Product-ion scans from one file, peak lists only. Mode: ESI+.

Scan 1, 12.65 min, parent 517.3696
big peaks [above 50% of base peak]	118.123,517.372
mid-size peaks [10-50%]	112.989,119.128,358.161,414.206,457.327,473.359,515.368
small peaks [below 10%]	109.067,437.104

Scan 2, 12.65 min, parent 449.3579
big peaks [above 50% of base peak]	449.360,449.363
small peaks [below 10%]	128.074,337.245

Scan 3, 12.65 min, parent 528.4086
big peaks [above 50% of base peak]	371.231,511.383,511.390,528.411,528.415
mid-size peaks [10-50%]	103.076,109.101,115.075,117.091,142.170,142.943,143.087,145.025,229.226,265.166,371.228,383.166,411.210,411.217,411.220,411.226,471.219,511.351,511.387,511.394,511.404,512.380,528.407

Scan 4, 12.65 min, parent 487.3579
big peaks [above 50% of base peak]	487.361,487.365
mid-size peaks [10-50%]	200.243,293.331,299.165,359.212,471.332,471.336,471.339,472.338,487.354,487.358
small peaks [below 10%]	447.132,469.670,485.308

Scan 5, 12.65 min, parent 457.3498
big peaks [above 50% of base peak]	457.351,457.354
mid-size peaks [10-50%]	135.955,291.234,411.294,415.277,457.347
small peaks [below 10%]	116.987,131.089,197.153,292.241,321.244,357.142,371.167,373.161,401.267,413.248,441.323

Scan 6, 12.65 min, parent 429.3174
big peaks [above 50% of base peak]	429.322
mid-size peaks [10-50%]	105.070,301.133,309.280,345.241,353.300,368.192,383.281,387.176,429.315,429.318
small peaks [below 10%]	399.265

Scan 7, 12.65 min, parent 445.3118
big peaks [above 50% of base peak]	445.316
mid-size peaks [10-50%]	445.312
small peaks [below 10%]	105.070,111.084,116.054,159.103,185.085,279.167,358.194,399.256,404.019

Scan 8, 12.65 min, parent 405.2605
big peaks [above 50% of base peak]	405.262,405.265
mid-size peaks [10-50%]	325.270,405.256,405.259
small peaks [below 10%]	128.151,129.148,156.076,186.028,278.995,325.278,326.253,326.273,388.309

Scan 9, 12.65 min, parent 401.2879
big peaks [above 50% of base peak]	401.289,401.292
mid-size peaks [10-50%]	300.166,401.286
small peaks [below 10%]	98.983,102.101,112.016,199.075,199.077,200.075,200.080,299.173,300.024,300.158,301.174,344.228,355.230

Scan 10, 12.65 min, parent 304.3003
big peaks [above 50% of base peak]	304.301
small peaks [below 10%]	114.128,212.231,212.240,213.245

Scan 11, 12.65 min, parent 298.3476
big peaks [above 50% of base peak]	298.348,298.351
small peaks [below 10%]	102.127,139.151,168.187,186.222,186.228,211.240,226.216,254.287

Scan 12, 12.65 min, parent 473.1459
big peaks [above 50% of base peak]	473.149,473.152
mid-size peaks [10-50%]	107.964,114.028,114.033,143.036,263.073,471.174,473.142,473.145
small peaks [below 10%]	105.069,107.967,144.039,173.044,189.044,190.907,274.885,336.836,374.224,405.981

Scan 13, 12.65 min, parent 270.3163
big peaks [above 50% of base peak]	270.319
mid-size peaks [10-50%]	270.317
small peaks [below 10%]	186.222,186.224,186.226

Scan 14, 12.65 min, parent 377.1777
big peaks [above 50% of base peak]	377.183
mid-size peaks [10-50%]	107.967,377.177,377.180
small peaks [below 10%]	109.014,116.052,184.984,201.076,208.892,236.030,257.142,303.147,334.055

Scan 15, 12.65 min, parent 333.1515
big peaks [above 50% of base peak]	333.151,333.154
mid-size peaks [10-50%]	107.967,107.970
small peaks [below 10%]	98.062,115.965,129.973,147.002,196.985,249.886,291.898,307.102

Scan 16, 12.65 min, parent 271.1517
big peaks [above 50% of base peak]	271.151,271.154,271.156
mid-size peaks [10-50%]	271.188,271.190

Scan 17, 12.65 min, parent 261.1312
big peaks [above 50% of base peak]	261.133
mid-size peaks [10-50%]	261.131,261.136
small peaks [below 10%]	261.108

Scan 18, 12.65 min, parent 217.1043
big peaks [above 50% of base peak]	217.105,217.107
mid-size peaks [10-50%]	217.109
small peaks [below 10%]	217.235

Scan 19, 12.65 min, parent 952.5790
big peaks [above 50% of base peak]	105.072,952.577,952.591
mid-size peaks [10-50%]	106.074,106.075,131.073,131.091,133.087,159.105,161.121,179.989,199.097,457.246,543.288,561.269,609.346,652.519,710.824,827.553,952.567,952.572,952.582
small peaks [below 10%]	251.826,914.617

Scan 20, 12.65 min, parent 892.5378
big peaks [above 50% of base peak]	105.072,892.539,892.544
mid-size peaks [10-50%]	105.069,105.070,105.074,106.072,106.074,117.093,129.074,133.087,133.089,133.091,147.078,147.086,149.096,181.108,221.144,225.110,225.124,225.131,353.220,373.216,397.244,848.445,892.525,892.534,892.548

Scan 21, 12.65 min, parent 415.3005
big peaks [above 50% of base peak]	415.303
mid-size peaks [10-50%]	98.985,130.163,331.138,340.255,345.167,415.296,415.306

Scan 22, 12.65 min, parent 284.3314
big peaks [above 50% of base peak]	284.334
mid-size peaks [10-50%]	127.112,153.154,184.206,186.226,240.283,284.331
small peaks [below 10%]	185.209,186.222,187.228

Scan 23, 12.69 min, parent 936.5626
big peaks [above 50% of base peak]	105.070,133.087,936.564,936.574
mid-size peaks [10-50%]	104.059,105.072,106.075,106.077,131.086,133.085,145.102,147.078,159.099,165.092,177.113,209.121,225.131,225.134,247.143,545.039,560.483,560.517,688.239,769.331,769.528,936.555,936.559,936.569

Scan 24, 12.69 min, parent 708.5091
big peaks [above 50% of base peak]	663.455,708.513
mid-size peaks [10-50%]	227.206,379.879,607.394,664.220,664.457,664.469,706.676
small peaks [below 10%]	97.105,665.475,675.624

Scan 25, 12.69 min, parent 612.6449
big peaks [above 50% of base peak]	612.643
mid-size peaks [10-50%]	283.205,296.351,565.575,612.647,612.651

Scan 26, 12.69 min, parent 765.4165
big peaks [above 50% of base peak]	765.422,765.426
mid-size peaks [10-50%]	765.413,765.417
small peaks [below 10%]	335.090,435.216,598.090,602.399,631.355,631.375,640.101,646.281,667.078,679.280,760.455,762.500,763.364,763.399,763.547

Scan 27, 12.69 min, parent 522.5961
big peaks [above 50% of base peak]	522.600,522.604
mid-size peaks [10-50%]	522.593,522.597,522.626
small peaks [below 10%]	522.225,522.315,522.492,522.647,522.734,522.998

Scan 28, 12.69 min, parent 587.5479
big peaks [above 50% of base peak]	587.548
mid-size peaks [10-50%]	130.161
small peaks [below 10%]	130.963,200.238,531.438

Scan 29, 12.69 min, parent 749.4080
big peaks [above 50% of base peak]	248.168,749.404,749.413,749.417
mid-size peaks [10-50%]	529.141,532.294,543.295,631.343,633.338,667.115,749.409
small peaks [below 10%]	747.463

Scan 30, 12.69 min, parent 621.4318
big peaks [above 50% of base peak]	621.436
mid-size peaks [10-50%]	352.149,507.132,518.400,521.319,535.398,619.417,619.464,621.428,621.440
small peaks [below 10%]	130.170,377.278

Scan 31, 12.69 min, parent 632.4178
big peaks [above 50% of base peak]	632.416
mid-size peaks [10-50%]	121.068,133.087,142.940,263.170,265.035,455.244,499.273,547.392,553.126,617.424
small peaks [below 10%]	531.317

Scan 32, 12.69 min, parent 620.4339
big peaks [above 50% of base peak]	620.432,620.436,620.440
mid-size peaks [10-50%]	119.049,121.064,121.066,121.068,121.071,133.085,133.089,177.110,184.855,211.134,215.125,233.190,327.205,478.309,538.147,541.451,574.411,578.277,603.412,603.416,603.420,603.424,618.430,618.473,620.428

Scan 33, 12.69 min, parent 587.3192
big peaks [above 50% of base peak]	587.318,587.322
mid-size peaks [10-50%]	97.102,587.326
small peaks [below 10%]	95.087,142.942,177.134,308.258,503.172,526.419,552.216,552.238

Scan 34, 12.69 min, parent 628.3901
big peaks [above 50% of base peak]	105.070
mid-size peaks [10-50%]	105.069,105.072,105.074,121.066,121.068,131.087,136.995,147.080,177.113,199.144,223.158,237.153,455.234,455.248,545.290,559.279,593.315,611.353,611.357,611.365,612.354,612.358,612.362,628.385,628.389
small peaks [below 10%]	370.102,507.296

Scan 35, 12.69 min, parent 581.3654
big peaks [above 50% of base peak]	581.367,581.370
mid-size peaks [10-50%]	581.363
small peaks [below 10%]	105.070,105.074,171.066,299.219,379.208,411.217,433.260,455.244,456.138,499.256,499.266,499.270,499.273,502.389,579.010,579.345,579.410

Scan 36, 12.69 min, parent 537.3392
big peaks [above 50% of base peak]	537.341,537.345
mid-size peaks [10-50%]	215.091,237.160,371.170,537.337
small peaks [below 10%]	101.064,107.968,367.195,379.248,411.220,415.094,460.482,469.177,469.187,471.212,471.233,475.276,535.310,535.335,535.379

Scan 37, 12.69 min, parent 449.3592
big peaks [above 50% of base peak]	449.360,449.363
mid-size peaks [10-50%]	449.356
small peaks [below 10%]	100.076,126.068,352.288,391.282,431.367

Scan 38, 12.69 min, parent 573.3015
big peaks [above 50% of base peak]	573.309
mid-size peaks [10-50%]	429.129,573.302,573.306
small peaks [below 10%]	130.042,170.049,225.886,447.770,456.837,463.277,555.422,571.257,571.287,571.718

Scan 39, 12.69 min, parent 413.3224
big peaks [above 50% of base peak]	413.325
small peaks [below 10%]	165.094,245.066,344.143,345.241,371.164,372.185,372.447,372.685,373.164,411.348

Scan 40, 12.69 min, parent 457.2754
big peaks [above 50% of base peak]	457.280
mid-size peaks [10-50%]	457.273,457.276
small peaks [below 10%]	101.063,115.114,123.081,132.992,325.207,419.057,441.310

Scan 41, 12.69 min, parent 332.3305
big peaks [above 50% of base peak]	119.087,119.092
mid-size peaks [10-50%]	108.046,137.117,240.268,240.273,291.248

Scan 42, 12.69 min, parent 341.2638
big peaks [above 50% of base peak]	341.268,341.271
mid-size peaks [10-50%]	340.285,341.262,341.265
small peaks [below 10%]	340.293,341.171

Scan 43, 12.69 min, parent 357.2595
big peaks [above 50% of base peak]	357.265
mid-size peaks [10-50%]	315.247,357.262

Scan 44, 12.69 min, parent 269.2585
big peaks [above 50% of base peak]	186.224
mid-size peaks [10-50%]	102.130,186.222,186.226,186.228
small peaks [below 10%]	100.114,102.128,112.113,114.130,115.090,126.138,184.209,187.226,187.230,226.257

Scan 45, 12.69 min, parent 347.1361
big peaks [above 50% of base peak]	148.918,315.104,347.134
mid-size peaks [10-50%]	345.226

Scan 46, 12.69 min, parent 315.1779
big peaks [above 50% of base peak]	315.180
mid-size peaks [10-50%]	315.177
small peaks [below 10%]	103.076,128.965,146.914,204.996,210.086,233.854,255.159,271.159

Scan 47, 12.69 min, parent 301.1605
big peaks [above 50% of base peak]	301.163
mid-size peaks [10-50%]	107.970,242.089,243.086
small peaks [below 10%]	107.968

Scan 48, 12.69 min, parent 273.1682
big peaks [above 50% of base peak]	273.169
mid-size peaks [10-50%]	273.166,273.172,273.174

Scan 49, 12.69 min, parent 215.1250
big peaks [above 50% of base peak]	215.125,215.128
mid-size peaks [10-50%]	160.113,215.123
small peaks [below 10%]	176.117

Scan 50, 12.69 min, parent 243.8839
big peaks [above 50% of base peak]	160.117
mid-size peaks [10-50%]	212.095

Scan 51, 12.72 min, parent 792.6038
big peaks [above 50% of base peak]	130.161,130.163
mid-size peaks [10-50%]	130.157,130.159,792.604
small peaks [below 10%]	128.144,130.100,131.160,131.163,131.165,214.151,792.599,792.608

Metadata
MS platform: timsTOF fleX
Study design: Raw timsTOF fleX data were converted to open formats (mzML, imzML) with the TIMSCONVERT workflow to preserve ion mobility data. Samples include extracts from Penicillium atramentosum and Vibrio cholerae, alongside a methanol solvent control.
Method: timsTOF fleX
Run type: blank
Dataset: TIMSCONVERT Raw Data LC-TIMS-MS/MS MALDI-TIMS-qTOF-DD MAALDI-TIMS-qTOF-IMS
Tags: timsconvert, penicillium, vibrio cholerae
Accession: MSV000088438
